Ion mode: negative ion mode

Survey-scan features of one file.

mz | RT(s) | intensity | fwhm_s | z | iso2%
178.858 | 917 | 1.6e1 | 4 | - | -
494.107 | 918 | 4.9e1 | 12 | 1 | -
114.935 | 918 | 2.2e1 | 6 | - | -
715.491 | 918 | 2.0e1 | 5 | - | -
195.812 | 919 | 2.9e1 | 5 | - | -
713.174 | 919 | 2.2e1 | 5 | - | -
569.397 | 919 | 2.2e1 | 5 | - | -
679.482 | 919 | 1.8e1 | 6 | - | -
176.831 | 919 | 1.5e1 | 4 | - | -
668.521 | 920 | 2.6e1 | 5 | - | -
916.663 | 920 | 3.5e1 | 6 | - | -
136.873 | 920 | 3.5e1 | 4 | - | -
682.505 | 920 | 1.4e1 | 5 | - | -
123.902 | 920 | 1.3e1 | 3 | - | -
308.750 | 921 | 1.6e1 | 5 | - | -
201.853 | 921 | 1.6e1 | 2 | - | -
127.870 | 921 | 1.6e1 | 5 | - | -
467.323 | 921 | 3.9e1 | 2 | - | -
425.271 | 921 | 2.6e1 | 4 | - | -
135.897 | 921 | 1.4e1 | 9 | - | -
573.430 | 922 | 4.8e1 | 12 | - | -
917.657 | 922 | 4.2e1 | 12 | - | -
685.514 | 922 | 4.1e1 | 7 | - | -
200.855 | 922 | 3.5e1 | 7 | - | -
599.447 | 922 | 3.2e1 | 3 | - | -
367.217 | 922 | 3.0e1 | 4 | - | -
125.878 | 922 | 1.7e1 | 6 | - | -
118.898 | 922 | 1.7e1 | 4 | - | -
737.529 | 922 | 1.0e1 | 5 | - | -
697.493 | 922 | 4.4e1 | 7 | - | -
174.826 | 922 | 3.8e1 | 7 | - | -
349.230 | 922 | 1.7e1 | 8 | - | -
655.505 | 923 | 3.2e1 | 6 | - | -
561.494 | 923 | 2.1e1 | 4 | - | -
210.827 | 923 | 1.4e1 | 5 | - | -
888.658 | 923 | 5.3e1 | 15 | - | -
457.319 | 923 | 3.7e1 | 6 | - | -
859.622 | 923 | 3.4e1 | 5 | - | -
208.828 | 923 | 2.7e1 | 5 | - | -
570.410 | 923 | 1.7e1 | 7 | - | -
112.983 | 924 | 3.3e1 | 10 | - | -
438.337 | 924 | 1.3e1 | 5 | - | -
667.512 | 924 | 5.5e1 | 16 | - | -
901.670 | 924 | 3.5e1 | 5 | - | -
495.104 | 924 | 2.4e1 | 3 | - | -
699.505 | 925 | 5.1e1 | 6 | - | -
125.875 | 925 | 1.3e1 | 5 | - | -
451.329 | 925 | 5.2e1 | 4 | - | -
195.814 | 925 | 4.3e1 | 6 | - | -
918.664 | 925 | 2.3e1 | 9 | - | -
926.216 | 925 | 1.2e1 | 3 | - | -
802.568 | 926 | 1.7e1 | 4 | - | -
905.694 | 926 | 4.7e1 | 16 | - | -
808.411 | 926 | 2.2e1 | 5 | - | -
264.169 | 926 | 2.0e1 | 3 | - | -
164.838 | 927 | 2.4e1 | 13 | - | -
199.849 | 927 | 4.7e1 | 9 | - | -
136.891 | 927 | 3.6e1 | 2 | - | -
321.216 | 927 | 2.5e1 | 5 | - | -
573.441 | 928 | 6.3e1 | 10 | - | -
915.644 | 928 | 5.5e1 | 8 | - | -
919.660 | 928 | 1.7e1 | 8 | - | -
656.509 | 928 | 1.6e1 | 3 | - | -
456.133 | 928 | 1.3e1 | 4 | - | -
125.928 | 928 | 2.6e1 | 13 | - | -
805.600 | 928 | 1.9e1 | 5 | - | -
832.632 | 929 | 5.7e1 | 12 | 1 | -
481.328 | 929 | 4.9e1 | 12 | - | -
873.662 | 929 | 1.9e1 | 5 | - | -
846.606 | 929 | 6.1e1 | 6 | - | -
905.676 | 929 | 5.1e1 | 16 | - | -
325.185 | 929 | 4.0e1 | 18 | - | -
668.515 | 929 | 2.7e1 | 3 | - | -
695.504 | 929 | 2.6e1 | 4 | - | -
925.239 | 929 | 1.9e1 | 4 | - | -
929.651 | 929 | 1.9e1 | 4 | - | -
293.180 | 930 | 4.8e1 | 13 | - | -
496.095 | 930 | 3.5e1 | 10 | - | -
495.118 | 930 | 2.2e1 | 5 | - | -
216.852 | 930 | 2.1e1 | 3 | - | -
471.337 | 930 | 1.5e1 | 5 | - | -
118.903 | 930 | 1.4e1 | 5 | - | -
483.338 | 930 | 3.9e1 | 12 | - | -
763.596 | 930 | 1.3e1 | 6 | - | -
685.507 | 931 | 5.8e1 | 6 | - | -
698.511 | 931 | 3.4e1 | 4 | - | -
101.932 | 931 | 2.1e1 | 3 | - | -
915.659 | 932 | 6.4e1 | 6 | - | -
199.853 | 932 | 5.3e1 | 12 | - | -
573.428 | 933 | 6.0e1 | 5 | - | -
467.324 | 933 | 3.9e1 | 9 | - | -
321.218 | 933 | 2.4e1 | 5 | - | -
208.821 | 933 | 2.3e1 | 6 | - | -
118.928 | 933 | 2.0e1 | 7 | - | -
485.281 | 933 | 5.9e1 | 11 | - | -
901.681 | 933 | 4.0e1 | 6 | - | -
527.441 | 933 | 2.4e1 | 7 | - | -
113.926 | 933 | 2.4e1 | 8 | - | -
905.695 | 934 | 5.4e1 | 5 | - | -
495.104 | 934 | 3.1e1 | 8 | - | -
125.872 | 934 | 1.7e1 | 8 | - | -
902.704 | 934 | 1.6e1 | 5 | - | -
135.895 | 934 | 1.5e1 | 4 | - | -
667.515 | 934 | 4.7e1 | 6 | - | -
407.268 | 934 | 3.4e1 | 4 | - | -
697.497 | 935 | 5.4e1 | 6 | - | -
125.928 | 935 | 2.5e1 | 10 | - | -
759.412 | 935 | 1.4e1 | 4 | - | -
264.169 | 935 | 1.4e1 | 5 | - | -
495.319 | 935 | 3.4e1 | 5 | - | -
801.590 | 935 | 2.3e1 | 5 | - | -
573.445 | 936 | 6.3e1 | 5 | - | -
657.430 | 936 | 2.7e1 | 3 | - | -
471.332 | 936 | 2.0e1 | 4 | - | -
685.521 | 936 | 5.0e1 | 2 | - | -
917.672 | 936 | 4.8e1 | 5 | - | -
713.500 | 936 | 3.9e1 | 5 | - | -
670.525 | 936 | 3.4e1 | 11 | - | -
216.853 | 936 | 2.0e1 | 3 | - | -
153.868 | 936 | 2.0e1 | 8 | - | -
794.381 | 937 | 1.9e1 | 6 | - | -
168.835 | 937 | 5.1e1 | 5 | - | -
443.309 | 937 | 2.2e1 | 3 | - | -
241.797 | 937 | 1.4e1 | 8 | - | -
681.524 | 938 | 2.2e1 | 4 | - | -
135.899 | 938 | 1.6e1 | 6 | - | -
583.471 | 938 | 1.5e1 | 5 | - | -
929.677 | 938 | 1.9e1 | 3 | - | -
890.683 | 938 | 1.9e1 | 5 | - | -
437.338 | 939 | 4.4e1 | 7 | - | -
183.855 | 939 | 1.3e1 | 3 | - | -
293.178 | 939 | 4.2e1 | 14 | - | -
698.500 | 939 | 3.6e1 | 7 | - | -
772.420 | 939 | 2.1e1 | 5 | - | -
208.828 | 939 | 2.0e1 | 10 | - | -
1013.517 | 939 | 1.7e1 | 4 | - | -
199.852 | 940 | 5.0e1 | 7 | - | -
496.104 | 940 | 4.6e1 | 11 | - | -
467.325 | 940 | 4.6e1 | 4 | - | -
407.269 | 940 | 4.1e1 | 7 | - | -
200.858 | 940 | 4.1e1 | 10 | - | -
527.440 | 940 | 2.7e1 | 4 | - | -
456.120 | 940 | 1.4e1 | 3 | - | -
701.513 | 940 | 3.0e1 | 5 | - | -
811.397 | 940 | 2.0e1 | 4 | - | -
453.344 | 940 | 1.6e1 | 5 | - | -
833.626 | 941 | 2.8e1 | 6 | - | -
325.186 | 941 | 2.7e1 | 5 | - | -
906.689 | 941 | 2.5e1 | 4 | - | -
144.922 | 941 | 2.4e1 | 7 | - | -
707.532 | 941 | 1.8e1 | 5 | - | -
485.288 | 942 | 5.4e1 | 6 | - | -
125.924 | 942 | 2.9e1 | 3 | - | -
114.938 | 942 | 2.7e1 | 9 | - | -
871.654 | 942 | 2.6e1 | 8 | - | -
913.621 | 942 | 2.0e1 | 5 | - | -
241.794 | 942 | 1.7e1 | 4 | - | -
135.893 | 942 | 1.6e1 | 7 | - | -
953.659 | 942 | 1.6e1 | 4 | - | -
118.929 | 942 | 1.5e1 | 4 | - | -
531.468 | 942 | 1.3e1 | 6 | - | -
670.508 | 943 | 5.4e1 | 6 | - | -
713.498 | 943 | 3.2e1 | 3 | - | -
123.904 | 943 | 1.9e1 | 6 | - | -
801.585 | 943 | 1.9e1 | 3 | - | -
891.650 | 943 | 1.4e1 | 4 | - | -
184.863 | 943 | 1.0e1 | 3 | - | -
627.436 | 943 | 5.2e1 | 8 | - | -
812.383 | 943 | 2.1e1 | 5 | - | -
485.343 | 944 | 4.4e1 | 4 | - | -
555.411 | 944 | 1.5e1 | 5 | - | -
219.849 | 944 | 3.7e1 | 4 | - | -
174.830 | 944 | 2.6e1 | 3 | - | -
127.873 | 944 | 1.6e1 | 9 | - | -
168.840 | 945 | 3.9e1 | 5 | - | -
543.476 | 945 | 1.4e1 | 4 | - | -
702.509 | 945 | 2.3e1 | 4 | - | -
906.702 | 945 | 2.2e1 | 3 | - | -
114.934 | 945 | 2.1e1 | 3 | - | -
135.896 | 945 | 1.8e1 | 4 | - | -
833.638 | 946 | 4.0e1 | 8 | - | -
713.520 | 946 | 3.2e1 | 4 | - | -
874.656 | 946 | 1.7e1 | 4 | - | -
493.113 | 946 | 4.4e1 | 9 | - | -
486.295 | 946 | 2.3e1 | 8 | - | -
208.822 | 946 | 1.9e1 | 5 | - | -
772.422 | 947 | 4.1e1 | 6 | - | -
943.661 | 947 | 1.7e1 | 5 | - | -
917.660 | 947 | 5.5e1 | 9 | - | -
667.510 | 947 | 5.2e1 | 4 | - | -
509.325 | 947 | 4.7e1 | 6 | 1 | -
219.844 | 947 | 4.6e1 | 11 | - | -
574.425 | 947 | 3.0e1 | 6 | - | -
125.929 | 947 | 2.6e1 | 7 | - | -
113.929 | 947 | 2.6e1 | 3 | - | -
889.668 | 948 | 5.3e1 | 4 | - | -
199.848 | 948 | 4.3e1 | 4 | - | -
700.523 | 948 | 3.2e1 | 4 | - | -
773.447 | 948 | 2.8e1 | 3 | - | -
234.822 | 948 | 2.6e1 | 7 | - | -
